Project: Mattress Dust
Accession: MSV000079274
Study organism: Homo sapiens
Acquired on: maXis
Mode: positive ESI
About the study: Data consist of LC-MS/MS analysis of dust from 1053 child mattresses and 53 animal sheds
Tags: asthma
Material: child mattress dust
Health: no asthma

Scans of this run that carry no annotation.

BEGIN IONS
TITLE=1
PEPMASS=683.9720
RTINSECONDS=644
133.084 999
177.111 899
232.129 453
210.115 450
377.217 369
221.136 336
529.357 331
336.255 296
166.091 287
188.101 266
END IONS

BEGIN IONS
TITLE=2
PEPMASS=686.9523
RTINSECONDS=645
686.952 999
133.086 68
144.077 64
177.114 61
377.220 54
333.185 46
END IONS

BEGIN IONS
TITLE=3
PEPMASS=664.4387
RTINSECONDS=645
664.435 999
177.113 102
133.085 82
144.079 70
221.137 66
166.091 64
283.266 51
188.104 47
END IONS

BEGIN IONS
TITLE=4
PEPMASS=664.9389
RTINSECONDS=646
664.937 999
133.086 129
144.076 127
333.187 56
210.119 42
188.101 42
166.087 40
177.111 40
END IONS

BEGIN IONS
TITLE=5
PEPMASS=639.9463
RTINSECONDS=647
177.114 999
133.086 782
166.090 467
144.076 449
456.342 396
419.217 315
421.247 302
333.186 293
311.285 270
265.165 235
END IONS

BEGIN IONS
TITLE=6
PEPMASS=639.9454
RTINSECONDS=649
166.092 999
133.086 916
177.113 757
144.076 707
377.212 457
124.081 445
188.105 441
221.139 312
419.228 310
421.240 291
457.310 287
155.100 237
END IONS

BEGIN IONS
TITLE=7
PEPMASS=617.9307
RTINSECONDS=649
615.443 999
144.076 416
133.087 408
188.104 278
177.111 209
210.112 175
333.191 170
221.137 147
166.088 116
463.244 106
613.347 98
END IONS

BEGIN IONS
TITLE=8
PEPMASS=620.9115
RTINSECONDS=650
620.910 999
166.089 88
144.077 77
133.086 61
210.118 53
378.213 50
377.218 49
188.102 48
507.275 42
END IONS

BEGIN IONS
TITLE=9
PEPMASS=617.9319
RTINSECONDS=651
615.447 999
177.113 748
144.076 685
133.086 587
166.087 511
377.215 335
146.097 323
188.104 311
421.244 234
155.097 213
221.136 179
END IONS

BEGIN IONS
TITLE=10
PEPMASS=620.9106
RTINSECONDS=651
620.911 999
188.106 96
166.090 76
144.078 76
613.343 69
133.084 63
377.215 62
177.118 52
END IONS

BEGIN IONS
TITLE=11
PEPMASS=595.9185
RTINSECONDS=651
133.089 999
144.075 984
377.211 667
166.090 601
177.112 601
287.150 460
188.103 449
333.191 445
421.242 445
254.140 397
525.285 390
131.071 387
END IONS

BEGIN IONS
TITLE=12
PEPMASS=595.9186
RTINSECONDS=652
133.085 999
177.113 592
166.090 587
377.212 431
144.077 400
221.139 286
333.190 257
421.238 185
419.214 171
111.114 169
END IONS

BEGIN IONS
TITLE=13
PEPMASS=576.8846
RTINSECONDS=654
576.885 999
133.086 110
144.077 101
421.244 88
END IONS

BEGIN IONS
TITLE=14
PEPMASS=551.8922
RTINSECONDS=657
177.111 999
144.078 993
133.085 775
166.092 703
333.192 644
188.104 395
421.242 392
419.228 373
155.096 358
377.210 339
END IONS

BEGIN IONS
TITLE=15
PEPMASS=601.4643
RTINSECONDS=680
601.465 999
END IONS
